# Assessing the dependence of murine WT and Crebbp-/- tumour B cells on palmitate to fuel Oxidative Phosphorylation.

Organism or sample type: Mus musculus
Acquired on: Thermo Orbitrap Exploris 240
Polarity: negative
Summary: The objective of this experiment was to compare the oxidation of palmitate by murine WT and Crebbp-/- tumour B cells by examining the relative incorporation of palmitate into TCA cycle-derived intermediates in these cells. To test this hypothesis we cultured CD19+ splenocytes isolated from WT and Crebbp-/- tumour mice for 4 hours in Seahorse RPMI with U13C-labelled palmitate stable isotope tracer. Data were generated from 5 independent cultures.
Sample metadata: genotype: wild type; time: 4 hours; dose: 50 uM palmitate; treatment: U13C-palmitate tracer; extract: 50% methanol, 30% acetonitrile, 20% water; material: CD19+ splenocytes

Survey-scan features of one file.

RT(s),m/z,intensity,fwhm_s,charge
3,81.046,2.0e6,3,-
4,81.046,2.0e6,4,-
6,157.123,8.5e5,7,-
8,81.046,2.0e6,10,-
9,163.062,1.5e6,8,-
10,135.093,1.7e6,8,-
14,157.123,8.4e5,5,-
21,163.062,1.4e6,4,-
24,80.965,1.1e6,16,-
25,163.062,1.4e6,11,-
26,169.098,8.3e5,46,-
30,135.093,1.6e6,24,-
33,80.965,1.2e6,7,-
34,81.046,1.9e6,8,-
37,157.123,8.3e5,4,-
40,163.062,1.4e6,10,-
41,80.965,1.1e6,6,-
43,135.093,1.6e6,5,-
43,157.123,8.7e5,6,-
47,157.123,8.3e5,5,-
48,80.965,1.1e6,6,-
49,163.062,1.5e6,8,-
50,80.965,1.2e6,9,-
59,94.981,9.6e5,70,-
62,186.104,8.1e5,25,-
64,81.046,1.8e6,7,-
71,186.104,9.1e5,11,-
72,885.550,5.5e6,9,1
72,834.529,3.6e6,8,1
72,810.529,2.2e6,9,1
72,786.529,1.9e6,10,1
72,883.534,1.1e6,10,1
73,857.519,9.5e5,10,1
73,873.572,6.7e5,10,1
74,80.965,1.3e6,17,-
74,165.041,8.2e5,5,-
75,766.540,2.7e6,21,-
75,746.513,2.4e6,19,1
75,762.508,9.1e5,16,1
75,764.525,8.2e5,17,1
75,655.422,7.0e5,11,1
76,298.943,1.6e6,8,-
76,738.508,1.1e6,17,-
76,750.545,7.0e5,22,1
76,281.249,9.1e5,19,1
77,271.287,7.8e6,9,-
77,265.148,5.8e6,10,1
77,697.291,3.8e6,13,1
77,325.184,1.6e6,12,-
77,790.540,9.8e5,20,1
77,270.283,9.7e5,9,-
77,339.200,7.5e5,13,1
78,311.169,1.6e6,13,1
78,283.256,1.5e6,17,1
78,251.096,1.3e6,6,1
78,843.559,1.2e6,17,1
78,209.085,8.3e5,6,-
79,255.226,1.5e6,6,-
79,283.254,1.2e6,11,1
80,81.046,2.2e6,37,-
80,767.543,1.4e6,21,-
80,792.539,1.0e6,17,1
80,241.217,7.3e5,17,1
80,868.571,6.9e5,19,1
81,202.079,3.7e6,18,-
81,842.555,2.3e6,17,-
81,311.296,1.9e6,16,1
81,722.513,1.8e6,19,1
81,820.572,1.3e6,19,1
81,357.301,1.3e6,15,1
81,870.587,1.0e6,20,-
81,794.555,7.2e5,19,1
81,73.030,6.7e5,29,-
82,818.556,2.5e6,19,1
82,163.062,1.7e6,25,-
82,80.965,1.5e6,12,-
82,347.280,1.2e6,13,1
82,329.270,1.1e6,13,1
82,94.981,1.0e6,6,-
82,846.587,7.9e5,20,-
83,393.278,3.1e6,12,1
83,227.202,2.6e6,15,1
84,255.233,2.1e8,16,1
84,283.264,1.5e8,17,1
84,413.197,2.8e6,12,1
84,135.093,1.8e6,39,-
84,723.595,1.8e6,13,1
84,279.124,1.4e6,11,1
84,157.123,1.4e6,27,-
84,269.249,1.2e6,18,1
84,667.532,1.1e6,12,1
84,239.060,1.1e6,16,-
84,365.246,1.1e6,11,1
84,375.311,9.6e5,14,-
84,205.160,8.6e5,16,1
84,687.578,7.0e5,13,1
85,695.564,2.5e6,12,1
87,163.062,2.0e6,8,-
88,165.041,1.5e6,8,-
89,584.357,7.4e6,11,1
89,169.098,7.9e5,11,-
90,556.326,1.0e7,8,1
90,409.236,7.2e5,9,1
91,283.256,6.9e5,5,-
92,186.104,8.3e5,6,-
93,171.103,7.9e5,5,-
94,237.124,3.0e6,13,1
96,183.082,8.5e7,5,1
96,182.076,3.4e6,5,1
96,310.130,9.1e5,6,1
96,367.172,9.1e5,4,-
98,80.965,1.8e6,14,-
99,218.103,9.2e5,6,1
100,169.098,2.2e6,15,1
101,163.062,1.4e6,10,-
102,94.981,1.1e6,15,-
103,80.965,1.6e6,21,-
105,377.142,9.4e5,42,-
108,75.009,4.0e6,3,-
109,94.981,1.2e6,6,-
111,75.009,2.2e7,4,1
111,75.009,2.7e7,5,1
111,94.981,1.2e6,11,-
113,75.009,3.4e7,3,1
115,75.009,4.0e7,3,-
115,81.046,1.3e6,7,-
117,75.009,4.8e7,4,-
118,163.062,1.6e6,10,-
119,75.009,5.0e7,5,-
119,81.046,1.5e6,4,-
121,75.009,5.2e7,4,1
122,75.009,5.4e7,5,1
123,163.062,1.7e6,4,-
124,75.009,5.6e7,4,1
124,135.093,1.6e6,10,-
124,94.981,1.1e6,5,-
124,75.009,5.4e7,3,-
130,75.009,5.4e7,6,1
132,75.009,5.1e7,8,-
132,157.123,1.0e6,20,-
133,81.046,2.7e6,14,-
133,135.093,2.3e6,9,-
134,163.062,1.7e6,15,-
134,94.981,1.2e6,10,-
135,75.009,4.6e7,6,-
136,98.949,9.9e5,7,-
137,81.046,3.8e6,3,-
138,75.009,4.1e7,4,-
140,75.009,3.7e7,8,-
141,81.046,5.1e6,5,-
141,135.093,4.1e6,8,-
141,149.108,1.4e6,17,-
144,157.123,2.3e6,11,1
145,81.046,6.2e6,17,1
145,176.010,1.1e6,11,1
145,281.249,7.0e5,29,1
146,135.093,4.7e6,12,1
147,81.046,6.2e6,8,1
147,149.108,1.6e6,17,1
149,163.062,1.7e6,8,-
149,200.119,1.4e6,17,-
151,237.124,1.7e6,6,-
153,200.119,1.6e6,4,1
154,166.054,1.2e7,66,1
155,163.062,1.6e6,15,-
155,129.019,8.2e5,14,-
156,186.104,2.6e6,22,1
156,200.119,1.6e6,5,1
156,238.108,9.3e5,19,-
156,381.203,8.7e5,17,1
157,556.326,1.1e7,4,1
157,584.357,1.0e7,4,1
157,237.124,5.5e6,6,1
157,171.066,1.9e6,4,-
157,110.025,1.1e6,4,-
157,480.309,9.6e5,4,-
157,582.341,7.6e5,4,1
157,570.341,7.0e5,4,1
158,184.086,4.6e7,3,-
158,139.093,6.4e6,3,-
158,202.079,5.3e6,4,1
158,115.076,2.4e6,4,-
158,157.123,2.1e6,5,-
158,157.087,1.2e6,4,-
158,157.051,1.0e6,4,-
158,226.109,8.7e5,3,-
158,409.236,8.4e5,4,-
158,199.098,8.2e5,4,-
158,185.082,7.5e5,4,-
158,143.035,6.9e5,5,-
158,143.071,6.7e5,4,-
158,171.103,6.5e5,16,-
159,75.009,5.3e6,4,-
159,394.170,2.1e6,4,1
159,85.030,1.7e6,4,1
159,87.045,1.2e6,4,-
159,482.756,9.1e5,5,-
160,75.009,6.8e6,4,-
161,157.123,1.0e6,9,-
164,81.046,2.1e6,4,-
167,81.046,2.1e6,6,-
168,163.062,1.5e6,5,-
168,157.123,9.0e5,4,-
173,80.965,1.2e6,64,-
174,163.062,1.5e6,8,-
174,180.058,9.0e5,6,1
175,135.093,1.7e6,8,-
176,94.981,1.5e6,40,-
177,178.051,1.4e6,9,1
177,180.058,1.1e6,6,1
177,157.123,8.8e5,9,-
178,218.103,9.9e5,11,1
181,81.046,2.0e6,6,-
183,135.093,1.7e6,9,-
187,166.018,6.6e6,5,-
187,168.025,7.0e5,6,-
189,135.093,1.7e6,4,-
189,163.062,1.5e6,8,-
189,157.123,8.7e5,8,-
191,166.018,7.9e6,8,1
192,81.046,2.1e6,15,-
194,80.965,1.1e6,11,-
195,166.054,8.0e6,8,-
196,163.062,1.4e6,11,-
202,94.981,1.8e6,24,-
203,81.046,2.0e6,13,-
205,80.965,1.1e6,5,-
207,166.054,8.2e6,73,-
211,163.062,1.4e6,8,-
211,89.024,1.2e6,21,1
213,157.123,8.7e5,11,-
216,81.046,2.1e6,14,-
218,94.981,2.0e6,16,-
219,163.062,1.4e6,8,-
223,135.093,1.7e6,5,-
223,163.062,1.5e6,5,-
225,157.123,8.8e5,16,-
227,94.981,2.0e6,3,-
229,163.062,1.4e6,8,-
231,94.981,2.1e6,6,-
237,94.981,2.2e6,6,-
241,135.093,1.7e6,20,-
241,163.062,1.5e6,9,-
242,81.046,2.1e6,20,-
243,94.981,2.2e6,6,-
243,237.091,7.5e6,15,1
243,448.179,1.0e6,16,1
244,411.057,8.3e5,16,1
248,94.981,2.3e6,8,-
252,81.046,2.0e6,8,-
252,128.035,1.3e6,10,-
252,80.965,1.1e6,39,-
254,94.981,2.4e6,4,-
259,157.123,8.8e5,7,-
260,163.062,1.4e6,10,-
260,80.965,1.1e6,16,-
264,94.981,2.4e6,14,-
264,81.046,2.0e6,13,-
265,135.093,1.7e6,7,-
267,81.046,2.0e6,4,-
269,157.123,8.7e5,17,-
271,169.098,7.3e5,143,-
271,135.093,1.7e6,9,-
273,94.981,2.5e6,7,-
273,80.965,1.1e6,7,-
274,81.046,2.1e6,9,-
277,163.062,1.4e6,8,-
280,94.981,2.5e6,14,-
280,81.046,2.0e6,3,-
283,81.046,2.1e6,8,-
284,135.093,1.7e6,15,-
285,163.062,1.4e6,12,-
288,194.906,1.0e6,4,-
291,80.965,1.1e6,18,-
295,135.093,1.6e6,14,-
297,163.062,1.4e6,5,-
301,81.046,1.9e6,13,-
305,157.123,8.1e5,87,-
306,135.093,1.4e6,16,-
307,94.981,2.5e6,5,-
308,163.062,1.4e6,7,-
314,163.062,1.4e6,6,-
315,94.981,2.6e6,11,-
316,81.046,1.8e6,9,-
319,94.981,2.6e6,5,-
320,166.054,8.6e6,106,-
320,194.906,1.3e6,5,-
320,80.965,1.2e6,41,-
323,135.093,1.3e6,4,-
324,81.046,1.7e6,65,-
326,135.093,1.3e6,9,-
328,94.981,2.6e6,4,-
333,163.062,1.4e6,8,-
342,124.122,2.1e6,5,-
344,163.062,1.4e6,5,-
345,135.093,1.1e6,7,-
346,172.958,9.1e5,90,-
347,237.124,7.4e5,119,-
348,124.122,3.6e6,9,1
349,94.981,2.7e6,6,-
349,170.997,1.1e6,148,-
349,135.093,1.1e6,10,-
354,94.981,2.6e6,7,-
354,80.917,8.9e5,4,-
354,78.919,8.4e5,4,-
354,163.062,1.4e6,7,-
360,94.981,2.7e6,5,-
366,135.093,9.8e5,7,-
371,197.808,2.2e6,4,-
371,163.062,1.3e6,4,-
372,208.935,2.5e6,5,-
372,96.970,2.0e6,5,-
372,135.093,9.3e5,19,-
376,226.996,2.2e6,17,1
377,96.970,4.4e6,5,-
377,417.180,7.2e5,13,1
378,80.965,1.2e6,50,-
379,286.912,1.6e6,11,-
380,208.935,5.4e6,11,-
380,210.932,2.3e6,11,-
381,330.919,2.0e6,16,1
381,312.908,1.6e6,14,1
381,96.970,7.0e6,3,-
381,169.098,1.1e6,8,1
382,98.967,2.9e6,9,-
383,92.928,1.1e6,8,-
383,94.925,7.7e5,8,-
384,246.057,7.4e6,27,-
384,248.054,3.0e6,27,-
384,98.967,2.9e6,5,-
384,169.098,1.1e6,10,1
385,96.970,8.2e6,4,-
386,196.065,1.3e6,16,1
386,94.925,8.4e5,17,-
388,195.811,8.8e5,6,-
389,287.052,1.6e6,7,1
390,197.808,1.2e6,6,-
390,134.895,1.0e6,4,-
392,98.967,4.7e6,11,-
395,96.970,1.2e7,5,1
395,87.009,7.0e5,17,-
397,96.970,1.2e7,4,-
397,94.981,1.5e6,6,-
397,92.928,1.1e6,7,-
397,89.024,1.1e6,18,1
398,196.065,1.1e6,11,-
398,87.009,7.8e5,46,1
401,208.935,5.0e6,7,-
401,210.932,2.1e6,6,-
401,286.912,1.3e6,7,-
401,163.062,1.3e6,7,-
402,80.965,1.4e6,15,-
403,226.996,3.0e6,12,1
404,197.808,1.3e7,4,-
404,195.811,9.8e6,4,-
404,199.805,6.0e6,4,-
404,134.895,5.6e6,4,-
404,160.842,2.9e6,6,-
404,136.892,1.9e6,4,-
404,170.833,8.6e5,12,-
404,135.895,6.6e5,4,-
405,94.981,2.2e6,7,-
406,80.965,1.4e6,31,-
406,245.043,1.3e6,9,1
408,163.062,1.3e6,4,-
408,217.048,9.3e5,10,1
411,163.062,1.3e6,6,-
412,181.072,1.4e6,19,1
417,166.054,8.3e6,29,1
417,172.958,1.1e6,10,-
418,163.062,1.3e6,11,-
418,377.142,8.4e5,33,-
420,194.906,7.0e5,4,-
423,172.958,1.2e6,20,-
426,129.019,7.0e5,22,-
429,215.033,1.4e6,12,1
430,94.981,2.5e6,7,-
432,118.051,1.2e6,6,1
432,163.062,1.3e6,6,-
432,298.114,1.3e6,8,1
434,89.024,9.2e5,113,-
437,124.007,2.7e6,3,-
438,191.020,7.1e5,47,1
439,124.007,9.5e6,3,-
440,335.095,2.0e6,23,1
441,94.981,2.8e6,21,-
441,297.973,7.1e5,7,-
442,304.071,9.9e5,20,1
443,81.046,1.1e6,43,-
444,163.062,1.3e6,13,-
445,124.007,2.8e7,3,1
445,80.965,1.4e6,29,-
446,249.022,4.5e6,11,1
446,499.051,2.0e6,10,1
446,624.066,1.2e6,9,1
446,749.081,9.1e5,9,1
446,874.096,7.4e5,7,1
446,135.093,7.3e5,108,-
449,124.007,2.4e7,6,1
449,163.062,1.3e6,6,-
